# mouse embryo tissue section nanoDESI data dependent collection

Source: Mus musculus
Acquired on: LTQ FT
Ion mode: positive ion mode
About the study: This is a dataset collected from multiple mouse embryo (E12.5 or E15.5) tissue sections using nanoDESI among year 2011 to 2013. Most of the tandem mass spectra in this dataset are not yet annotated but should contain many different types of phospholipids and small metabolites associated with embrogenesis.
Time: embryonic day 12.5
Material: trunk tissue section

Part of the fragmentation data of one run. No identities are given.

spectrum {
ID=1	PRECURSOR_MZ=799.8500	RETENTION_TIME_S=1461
# Product m/z;Abundance
615.4836;13
616.5643;4
617.5620;6
739.4434;100
740.4547;45
741.5609;22
}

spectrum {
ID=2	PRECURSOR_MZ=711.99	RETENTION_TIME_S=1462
# Product m/z;Abundance
437.3252;7
527.3470;8
529.4194;12
549.3356;9
564.5846;37
565.8095;9
586.6008;38
587.5616;100
588.4582;71
589.5503;28
628.0184;9
639.1178;7
651.4117;42
652.5208;14
653.4577;62
667.2084;12
669.3935;18
680.5707;11
}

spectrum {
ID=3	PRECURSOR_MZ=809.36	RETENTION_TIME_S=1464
# Product m/z;Abundance
552.2803;3
625.5269;26
626.5354;13
749.3973;100
750.5060;40
}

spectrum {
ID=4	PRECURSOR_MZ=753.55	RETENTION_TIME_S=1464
# Product m/z;Abundance
549.5544;5
569.5303;3
570.6915;5
571.5966;39
628.6147;4
629.5645;4
693.5216;11
694.6906;33
695.4780;100
}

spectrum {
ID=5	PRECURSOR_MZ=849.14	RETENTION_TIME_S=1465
# Product m/z;Abundance
568.2839;4
664.6740;4
665.4765;8
666.5111;6
773.4879;4
779.7721;4
780.5660;24
781.5339;13
787.8910;7
788.7592;29
789.5062;100
790.5148;46
}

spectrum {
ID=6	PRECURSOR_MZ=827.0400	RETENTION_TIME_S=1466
# Product m/z;Abundance
524.3397;4
544.2993;15
642.5020;3
643.5039;7
757.5879;14
758.6238;4
765.8275;10
766.5132;41
767.4314;100
768.4408;37
783.5681;5
785.5365;3
}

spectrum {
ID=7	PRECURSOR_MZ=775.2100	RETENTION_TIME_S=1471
# Product m/z;Abundance
591.2507;4
650.5347;18
651.6448;7
714.5719;17
715.4380;100
716.5155;24
731.4983;23
732.5638;8
}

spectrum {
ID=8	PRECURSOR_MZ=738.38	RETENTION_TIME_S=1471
# Product m/z;Abundance
415.4093;7
416.4213;4
480.3957;5
481.3308;13
484.5396;4
485.3604;4
555.4328;6
591.7338;5
613.4819;100
614.4072;12
615.4918;7
678.3239;22
679.3534;19
694.5190;5
695.5319;7
719.3405;14
719.9736;5
720.8628;4
}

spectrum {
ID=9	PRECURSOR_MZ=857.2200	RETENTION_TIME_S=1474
# Product m/z;Abundance
572.4080;14
672.8298;8
673.6438;23
674.5788;9
769.5909;33
770.5834;16
771.5565;7
772.5914;12
773.6349;5
781.9493;6
782.6051;20
783.6578;12
788.6670;5
796.6830;51
797.4878;100
798.5129;75
799.5623;17
813.6949;4
}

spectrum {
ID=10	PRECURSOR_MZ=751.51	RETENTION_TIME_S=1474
# Product m/z;Abundance
494.3928;4
496.4567;10
604.7386;7
605.6622;17
625.5328;3
626.5929;49
627.5111;100
691.3024;14
692.5151;19
693.5660;4
707.6115;13
708.5076;7
732.6569;4
}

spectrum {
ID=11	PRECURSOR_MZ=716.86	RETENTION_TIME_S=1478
# Product m/z;Abundance
406.3203;21
415.3823;36
437.5215;68
459.3265;23
462.1999;56
467.1783;15
569.1345;27
591.4030;100
593.5787;17
633.7273;33
634.6887;16
647.8109;15
656.5389;76
657.4921;31
658.3695;79
670.9091;24
672.1700;16
675.5977;30
}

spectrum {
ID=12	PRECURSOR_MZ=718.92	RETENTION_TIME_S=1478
# Product m/z;Abundance
435.4229;18
436.2076;10
437.3409;56
461.3597;15
463.4160;100
464.3942;18
593.6779;17
595.5790;54
621.5880;35
651.0087;11
658.3461;75
659.3857;36
660.2974;32
675.6982;15
676.4779;18
677.6281;32
699.3815;12
700.2926;28
}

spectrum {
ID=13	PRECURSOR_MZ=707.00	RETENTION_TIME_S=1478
# Product m/z;Abundance
449.8446;45
457.7859;41
542.9841;40
544.2099;40
581.6920;83
582.8002;100
583.5827;68
590.9817;44
619.5769;55
633.9706;52
638.7462;43
648.1354;45
649.6880;43
659.9318;48
663.7147;60
664.4382;42
687.8604;44
689.0220;40
}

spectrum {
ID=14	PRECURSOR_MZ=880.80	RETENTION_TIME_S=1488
# Product m/z;Abundance
287.0844;4
594.3002;4
595.4299;6
596.3646;6
597.4630;4
598.3909;7
696.3403;5
782.6591;11
791.4128;6
792.5021;100
793.5151;50
811.6266;13
819.8582;10
820.4977;33
821.5033;14
836.4987;4
837.5792;5
861.4958;4
}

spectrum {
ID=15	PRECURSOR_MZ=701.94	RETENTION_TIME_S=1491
# Product m/z;Abundance
444.1515;14
449.3833;15
517.4364;18
526.2922;11
537.8748;11
553.5548;18
555.8950;16
558.3904;20
575.6947;20
576.6320;32
630.9972;17
641.4149;100
642.1143;19
642.9359;40
643.6866;19
674.9893;22
682.7480;39
684.0558;31
}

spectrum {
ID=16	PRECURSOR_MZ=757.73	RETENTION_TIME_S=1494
# Product m/z;Abundance
551.5116;4
573.5001;18
574.5289;7
697.4817;100
698.4709;34
699.5428;8
}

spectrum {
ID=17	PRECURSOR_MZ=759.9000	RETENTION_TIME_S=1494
# Product m/z;Abundance
574.5087;4
575.5907;13
698.5431;18
699.4719;100
700.4434;9
}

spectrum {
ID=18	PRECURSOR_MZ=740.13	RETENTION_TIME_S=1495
# Product m/z;Abundance
247.0556;4
415.3162;4
437.3319;6
543.3449;5
556.6561;5
576.5680;3
577.7134;5
598.4941;12
615.4170;100
616.6264;8
647.6943;3
680.4565;95
681.3746;12
692.8772;3
695.6912;4
696.6119;6
697.5170;7
721.5177;4
}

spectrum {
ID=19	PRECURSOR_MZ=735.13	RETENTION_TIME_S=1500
# Product m/z;Abundance
415.4665;44
451.2337;42
465.3323;48
478.1996;54
479.2178;81
480.2270;46
481.3864;52
524.0026;39
590.6811;44
610.6237;64
611.4479;100
624.8068;73
667.3583;46
676.0352;67
688.0801;36
691.5858;37
692.6550;46
693.6161;60
}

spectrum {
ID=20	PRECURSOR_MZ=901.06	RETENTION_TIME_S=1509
# Product m/z;Abundance
754.4513;18
772.6327;17
773.5375;16
782.5370;8
812.5608;42
813.4851;100
814.7117;62
815.5367;71
824.4563;10
825.6102;14
826.6249;22
827.7195;10
831.4316;19
832.5732;80
833.5345;64
840.4766;8
841.4595;23
842.6527;11
}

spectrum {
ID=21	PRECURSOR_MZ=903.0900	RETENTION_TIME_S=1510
# Product m/z;Abundance
509.4377;4
617.4787;4
618.3134;9
718.4845;4
754.4943;46
755.5452;6
756.6053;5
814.5195;27
815.4309;100
816.4332;6
825.6893;4
827.6310;4
828.5073;4
833.5765;22
841.6224;10
842.5120;34
843.4293;16
844.4548;7
}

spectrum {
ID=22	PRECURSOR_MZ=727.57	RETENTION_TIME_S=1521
# Product m/z;Abundance
523.5098;4
543.6785;9
544.8027;10
545.6260;19
602.5072;11
603.4996;5
666.8940;21
667.5240;100
668.5095;63
669.4567;73
}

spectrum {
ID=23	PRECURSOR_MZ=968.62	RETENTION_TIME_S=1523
# Product m/z;Abundance
622.3599;26
776.6095;31
778.6614;26
798.5277;33
799.4913;27
800.4247;42
804.7054;41
805.4336;34
806.5500;100
807.4620;46
808.2588;27
856.6189;23
879.8202;29
880.6909;49
899.3224;25
907.6602;31
908.7500;56
910.4418;32
}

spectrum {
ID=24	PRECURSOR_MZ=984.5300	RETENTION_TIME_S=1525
# Product m/z;Abundance
719.3865;35
792.6166;57
820.6249;58
828.3058;36
830.5164;46
831.4576;37
835.5656;44
836.5208;48
837.5831;71
900.1915;39
908.8195;37
909.7990;44
914.5809;51
915.9592;79
922.2961;48
923.5950;61
924.5460;100
926.5211;88
}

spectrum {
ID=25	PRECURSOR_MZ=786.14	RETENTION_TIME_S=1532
# Product m/z;Abundance
528.3633;4
601.5916;16
602.6370;6
725.3951;100
726.4794;38
727.4557;6
741.4498;6
742.5051;5
743.4042;4
}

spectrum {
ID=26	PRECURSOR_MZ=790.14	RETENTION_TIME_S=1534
# Product m/z;Abundance
441.3851;13
442.4747;4
463.4434;6
506.3505;31
507.4156;8
508.3721;5
605.5338;4
647.5341;10
648.7502;11
649.5483;41
665.4997;6
667.6724;6
729.5031;39
730.5223;23
731.5219;52
745.5133;25
746.4363;25
747.4894;100
}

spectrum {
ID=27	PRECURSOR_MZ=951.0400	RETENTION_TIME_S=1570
# Product m/z;Abundance
303.0459;28
305.0265;22
780.5017;19
782.5355;100
783.5669;24
798.7389;21
804.5243;36
808.5428;11
810.6818;16
862.4537;13
863.5094;42
864.4917;15
865.4995;12
881.6205;18
882.6703;14
890.6801;11
891.5695;18
892.5756;12
}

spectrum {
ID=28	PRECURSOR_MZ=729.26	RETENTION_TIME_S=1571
# Product m/z;Abundance
523.5304;5
545.4263;18
546.5039;7
668.8755;13
669.4800;100
670.4296;35
}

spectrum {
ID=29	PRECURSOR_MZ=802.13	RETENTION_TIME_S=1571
# Product m/z;Abundance
496.2450;3
544.4207;9
545.3749;7
617.2921;4
740.7938;14
741.5084;100
742.5431;10
757.4218;10
758.4606;11
}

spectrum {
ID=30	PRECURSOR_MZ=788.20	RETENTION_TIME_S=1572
# Product m/z;Abundance
441.3734;8
504.3175;5
506.3589;16
603.5697;11
604.4747;5
646.5312;4
663.4442;4
726.7308;17
727.5106;100
728.4609;53
729.4417;19
743.4967;7
744.4845;16
745.6206;15
}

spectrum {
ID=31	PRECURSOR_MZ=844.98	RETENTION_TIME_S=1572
# Product m/z;Abundance
540.3005;7
560.2841;21
561.3541;6
661.4654;8
757.4954;13
758.6140;5
769.6946;4
770.5658;6
775.4655;4
783.5237;16
784.5226;25
785.5116;100
786.5288;20
801.4940;11
802.4281;4
}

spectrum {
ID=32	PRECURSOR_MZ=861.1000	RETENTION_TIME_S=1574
# Product m/z;Abundance
676.5574;14
677.5834;26
678.6195;8
772.5914;5
773.5282;10
774.5237;5
783.6698;11
784.6417;7
785.6428;10
786.5183;3
791.5637;4
792.6190;4
799.5663;17
800.5582;67
801.5067;100
802.5287;32
}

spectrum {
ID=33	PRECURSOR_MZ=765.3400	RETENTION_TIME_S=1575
# Product m/z;Abundance
437.3630;17
443.2581;21
480.4166;27
482.5089;11
507.6007;20
508.6055;37
509.4133;21
581.3287;10
623.5901;12
624.6575;12
640.4960;19
641.5678;71
705.3715;59
706.3077;22
721.4860;100
722.5798;33
723.6008;10
746.4624;16
}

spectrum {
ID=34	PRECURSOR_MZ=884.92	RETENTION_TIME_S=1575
# Product m/z;Abundance
701.5016;26
756.5715;75
757.5668;36
771.6827;23
772.5039;98
773.5166;29
796.5656;23
797.5848;80
798.5435;49
799.5569;40
800.6428;26
809.5735;38
810.5924;49
816.5012;22
824.6378;59
825.6066;100
826.5372;89
827.6639;33
}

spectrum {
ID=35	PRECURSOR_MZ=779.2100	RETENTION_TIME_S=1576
# Product m/z;Abundance
494.2462;11
495.3992;12
496.2913;39
497.2490;21
522.3566;83
523.3243;24
524.4378;59
653.6278;20
654.6357;100
655.5300;28
709.8090;12
711.1880;10
719.7941;27
720.6234;16
735.4839;32
736.2634;17
737.4744;20
761.9342;20
}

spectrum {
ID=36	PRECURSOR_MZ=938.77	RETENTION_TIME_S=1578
# Product m/z;Abundance
756.7452;26
772.5671;22
774.5098;27
782.6106;29
783.5697;21
790.6034;24
798.5699;31
810.6686;34
811.5642;22
812.5386;36
825.5829;23
826.5366;45
850.4301;46
851.4841;100
852.4921;53
869.4803;24
870.5411;56
880.5116;21
}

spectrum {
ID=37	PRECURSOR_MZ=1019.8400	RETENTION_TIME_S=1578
# Product m/z;Abundance
785.5358;18
812.7159;29
827.4592;36
828.5319;100
829.4022;17
856.5745;56
871.8851;40
872.5564;54
906.4922;35
932.4866;20
944.4495;18
945.4785;15
950.6035;48
951.7087;16
958.4698;17
959.4543;38
960.5602;46
972.5775;17
}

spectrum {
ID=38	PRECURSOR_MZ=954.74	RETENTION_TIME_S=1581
# Product m/z;Abundance
650.2494;26
762.6161;96
784.3984;37
790.2426;27
806.5416;46
807.5901;38
808.4706;76
827.8933;29
842.7156;25
866.6439;100
867.7732;59
868.7982;43
878.7643;36
886.2665;47
893.9097;30
895.3115;55
907.6923;28
910.0693;29
}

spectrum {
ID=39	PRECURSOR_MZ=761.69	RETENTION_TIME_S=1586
# Product m/z;Abundance
327.3870;7
415.3182;9
441.4191;16
478.3684;8
479.2219;9
480.4745;6
497.2169;6
504.4730;8
506.4783;33
621.5709;21
637.5421;14
639.6926;9
700.7897;36
701.5397;66
702.4340;22
717.5126;15
719.5298;100
744.6715;6
}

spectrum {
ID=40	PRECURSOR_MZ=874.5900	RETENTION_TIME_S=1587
# Product m/z;Abundance
588.2234;14
589.3502;26
591.3153;14
691.2932;8
785.3601;9
786.5060;54
787.5477;22
788.4895;9
789.9456;10
798.4806;27
799.6233;22
800.4736;14
801.6335;9
806.7004;16
814.4855;44
815.5698;100
816.4860;64
830.6165;18
}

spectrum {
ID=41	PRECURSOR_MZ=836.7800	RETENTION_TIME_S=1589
# Product m/z;Abundance
373.3585;7
479.4390;6
481.2096;8
487.2502;12
488.3304;8
506.2850;14
507.7916;9
551.3370;6
552.3420;41
553.4348;25
652.5333;24
748.6417;25
776.4789;100
777.7101;32
778.6321;24
792.5153;51
793.6221;27
817.8538;12
}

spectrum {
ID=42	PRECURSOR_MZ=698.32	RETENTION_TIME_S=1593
# Product m/z;Abundance
415.4976;3
441.5008;3
551.5190;30
552.5132;10
573.4741;100
574.5388;36
575.5549;4
638.4821;6
639.4847;9
}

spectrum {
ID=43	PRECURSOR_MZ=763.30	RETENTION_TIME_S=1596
# Product m/z;Abundance
415.2443;21
437.3459;12
441.5217;18
479.1520;8
480.2992;41
481.3726;6
506.3320;73
507.3877;15
508.3186;30
621.4651;16
622.7551;7
639.3652;7
675.3851;7
688.0918;7
703.4551;15
719.4688;100
720.5569;31
721.5852;10
}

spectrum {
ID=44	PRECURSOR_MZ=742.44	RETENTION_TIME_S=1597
# Product m/z;Abundance
437.4093;7
438.4618;3
463.4822;5
485.4783;6
558.4488;5
559.3770;5
579.4023;4
616.7418;8
617.4142;31
618.3291;8
682.4230;100
683.4927;68
725.1990;3
}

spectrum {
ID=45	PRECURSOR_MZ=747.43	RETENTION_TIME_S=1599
# Product m/z;Abundance
463.4370;100
464.5312;23
465.4357;20
497.4136;4
557.4957;5
601.3137;5
621.8223;10
622.5245;51
623.6917;37
624.7653;7
648.7560;5
686.5982;6
687.4197;25
688.1320;7
689.5434;13
703.5170;32
704.4891;7
705.5175;7
}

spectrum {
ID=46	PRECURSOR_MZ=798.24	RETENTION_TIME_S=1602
# Product m/z;Abundance
615.6675;4
737.5492;17
738.7229;14
739.6119;100
}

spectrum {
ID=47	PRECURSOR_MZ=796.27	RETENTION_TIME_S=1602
# Product m/z;Abundance
613.5684;8
728.6720;6
736.8373;11
737.4962;100
752.7911;3
753.5537;12
754.6656;5
}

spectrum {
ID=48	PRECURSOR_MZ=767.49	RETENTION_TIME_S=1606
# Product m/z;Abundance
421.4160;3
510.3638;7
583.5739;9
625.4904;19
642.2178;4
643.5890;5
707.5215;100
708.4703;21
723.4310;69
724.5159;10
725.5706;18
}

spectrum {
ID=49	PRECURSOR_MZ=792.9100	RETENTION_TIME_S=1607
# Product m/z;Abundance
441.3272;17
464.8253;27
465.4734;71
466.3743;18
485.3944;18
506.3192;25
507.4030;46
508.3112;22
509.3346;100
510.3296;18
538.4185;15
650.6904;16
667.3627;29
668.5946;23
732.3104;24
748.5519;52
749.5514;93
750.6067;18
}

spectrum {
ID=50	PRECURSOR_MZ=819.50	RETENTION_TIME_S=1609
# Product m/z;Abundance
373.1927;15
447.4171;6
465.3017;7
534.2313;8
536.3380;20
538.2648;11
561.1918;6
562.2372;21
673.5115;5
677.6545;7
731.0828;7
731.6907;6
759.4823;52
760.8058;6
761.6927;5
775.4756;100
776.7521;8
783.0662;6
}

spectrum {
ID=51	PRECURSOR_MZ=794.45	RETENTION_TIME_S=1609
# Product m/z;Abundance
509.3103;6
510.4320;7
511.3251;4
512.4260;7
538.3745;20
539.3565;4
611.7455;5
652.6741;8
669.5172;5
707.5639;3
725.5526;100
726.6222;32
734.6129;13
735.4221;69
736.5623;7
750.4711;22
751.5275;55
752.4659;15
}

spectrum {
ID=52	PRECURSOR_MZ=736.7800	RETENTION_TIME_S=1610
# Product m/z;Abundance
415.2903;24
450.0689;29
452.2150;17
467.5229;30
471.5477;41
479.3159;87
480.4181;44
507.4965;21
508.3179;19
545.2695;31
613.6035;100
646.1855;25
664.3988;17
665.7963;21
676.2717;33
680.8378;27
693.6167;27
694.6064;53
}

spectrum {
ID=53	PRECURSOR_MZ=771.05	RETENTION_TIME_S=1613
# Product m/z;Abundance
586.6595;3
587.4650;8
709.9155;4
710.8120;58
711.4912;100
712.4127;24
726.6716;9
727.5541;10
}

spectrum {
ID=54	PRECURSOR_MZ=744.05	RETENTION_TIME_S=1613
# Product m/z;Abundance
561.5785;5
683.4016;14
684.4019;45
685.4142;100
}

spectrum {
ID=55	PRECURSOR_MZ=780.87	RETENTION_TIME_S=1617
# Product m/z;Abundance
523.4395;3
597.4602;28
598.5689;12
720.4135;6
721.4933;100
722.5413;41
}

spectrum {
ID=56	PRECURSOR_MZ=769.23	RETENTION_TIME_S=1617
# Product m/z;Abundance
563.4789;4
585.5002;6
586.6244;3
627.4563;4
645.6078;4
709.5019;100
710.6018;41
725.5676;25
726.5485;7
}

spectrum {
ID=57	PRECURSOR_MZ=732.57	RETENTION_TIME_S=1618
# Product m/z;Abundance
453.2690;35
463.3895;50
607.6835;56
620.1508;46
633.4990;40
634.7236;25
648.1028;35
649.1559;26
658.6956;41
660.0715;26
665.0375;32
671.3419;31
672.3535;100
673.3676;61
674.6112;37
687.3113;29
713.5388;39
714.7247;26
}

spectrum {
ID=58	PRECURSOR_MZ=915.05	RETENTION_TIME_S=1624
# Product m/z;Abundance
756.5657;34
757.5406;20
768.6060;39
772.4640;54
798.5668;52
799.5538;37
826.4663;100
827.5028;94
828.5378;37
829.4454;41
830.5002;21
845.4459;39
846.4875;73
854.6094;30
855.4993;66
856.5065;100
857.5304;31
868.5508;31
}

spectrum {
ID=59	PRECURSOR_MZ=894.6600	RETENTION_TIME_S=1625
# Product m/z;Abundance
610.3982;10
611.3935;6
711.4980;6
747.8120;6
782.5944;67
783.5714;24
806.8575;15
807.5114;100
808.6705;95
810.5278;22
821.3005;6
826.5374;59
827.5266;8
834.6200;17
835.6804;42
836.5636;45
837.6222;19
875.4508;6
}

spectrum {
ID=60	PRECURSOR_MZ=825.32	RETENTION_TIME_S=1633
# Product m/z;Abundance
496.3438;3
568.3481;10
641.4287;6
755.5885;4
756.5945;24
763.6672;4
764.7196;40
765.4553;100
766.4446;4
781.4677;8
}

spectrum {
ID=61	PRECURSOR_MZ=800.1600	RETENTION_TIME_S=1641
# Product m/z;Abundance
615.4902;4
739.4238;100
740.4186;39
741.4587;21
}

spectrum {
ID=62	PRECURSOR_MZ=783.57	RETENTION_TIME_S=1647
# Product m/z;Abundance
599.5858;28
600.5613;12
722.8658;7
723.4806;100
724.4503;38
725.4960;10
741.6185;4
}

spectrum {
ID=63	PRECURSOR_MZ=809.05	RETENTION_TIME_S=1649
# Product m/z;Abundance
624.5780;6
625.6230;31
626.6295;14
747.9545;6
748.7125;24
749.4867;100
750.5057;38
}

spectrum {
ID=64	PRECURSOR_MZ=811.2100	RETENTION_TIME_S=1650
# Product m/z;Abundance
506.4390;6
528.2574;3
626.4744;4
627.5394;37
628.6146;7
749.7225;4
750.7043;39
751.5463;100
752.6357;43
753.5028;5
769.3785;7
}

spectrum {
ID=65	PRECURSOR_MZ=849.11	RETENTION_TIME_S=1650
# Product m/z;Abundance
664.6124;4
665.4624;8
780.6672;7
788.4985;34
789.4547;100
790.4489;27
}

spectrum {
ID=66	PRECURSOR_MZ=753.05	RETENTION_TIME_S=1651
# Product m/z;Abundance
496.3619;6
568.7872;4
569.5422;30
570.6589;6
605.6256;10
606.5730;8
627.4880;100
628.5685;46
629.5890;5
692.5117;23
693.4899;99
694.4912;36
708.4932;5
709.4899;9
}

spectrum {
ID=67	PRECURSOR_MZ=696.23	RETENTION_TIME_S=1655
# Product m/z;Abundance
549.6977;18
550.6678;4
551.6732;6
570.7977;20
571.5525;100
572.5167;8
573.5438;20
}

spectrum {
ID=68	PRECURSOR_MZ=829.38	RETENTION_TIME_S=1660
# Product m/z;Abundance
524.3419;6
544.2286;24
545.2021;7
546.3712;6
572.2225;4
645.5323;22
646.5380;11
647.5757;16
754.6094;5
767.6432;3
768.6533;32
769.5222;100
770.4652;44
771.4579;41
784.8870;3
785.6967;9
786.6317;4
787.6522;5
}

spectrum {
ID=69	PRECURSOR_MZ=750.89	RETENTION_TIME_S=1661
# Product m/z;Abundance
441.2214;4
494.2825;3
603.5776;9
604.5944;5
625.4930;100
626.5530;39
627.5714;9
651.5824;7
691.3601;4
706.5250;14
707.4502;17
}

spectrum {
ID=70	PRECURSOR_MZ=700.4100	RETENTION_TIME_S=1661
# Product m/z;Abundance
395.0651;11
516.5662;13
536.5607;14
573.8301;25
574.9503;53
575.6143;100
576.4028;25
587.9133;12
624.3220;16
634.9158;13
640.3574;14
641.4363;21
642.4796;21
643.2585;14
656.6281;19
657.8383;11
681.0084;19
683.9026;10
}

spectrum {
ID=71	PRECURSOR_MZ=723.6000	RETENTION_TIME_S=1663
# Product m/z;Abundance
441.1888;3
577.1022;6
577.7050;12
598.8595;21
599.5485;100
600.4705;4
664.5675;19
679.3796;4
}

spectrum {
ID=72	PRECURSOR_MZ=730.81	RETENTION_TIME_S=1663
# Product m/z;Abundance
279.2044;6
453.4030;10
463.3467;53
491.4823;16
524.5706;7
545.7681;7
546.6503;11
547.5765;8
606.1647;7
607.6094;8
631.5573;9
632.6455;20
633.6892;78
644.4387;5
669.6868;17
670.3580;100
671.4476;79
672.1991;14
}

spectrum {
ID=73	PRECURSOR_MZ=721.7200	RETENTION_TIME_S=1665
# Product m/z;Abundance
438.3592;9
463.4451;9
464.3065;12
542.6642;25
543.8495;11
560.4571;15
596.8090;12
597.6675;100
598.6774;17
622.7888;10
661.2335;21
662.4531;11
677.5615;17
678.5256;5
679.4200;7
685.5789;5
704.7749;16
705.9100;10
}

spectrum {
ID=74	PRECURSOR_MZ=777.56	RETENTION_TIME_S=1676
# Product m/z;Abundance
479.7116;12
491.9727;14
494.2016;28
496.4620;58
498.3578;11
522.1146;100
595.9695;11
652.6361;83
653.6597;87
654.7894;17
704.2031;11
717.3335;18
718.2164;17
733.4255;56
734.5978;13
735.5134;19
758.6202;13
759.8403;14
}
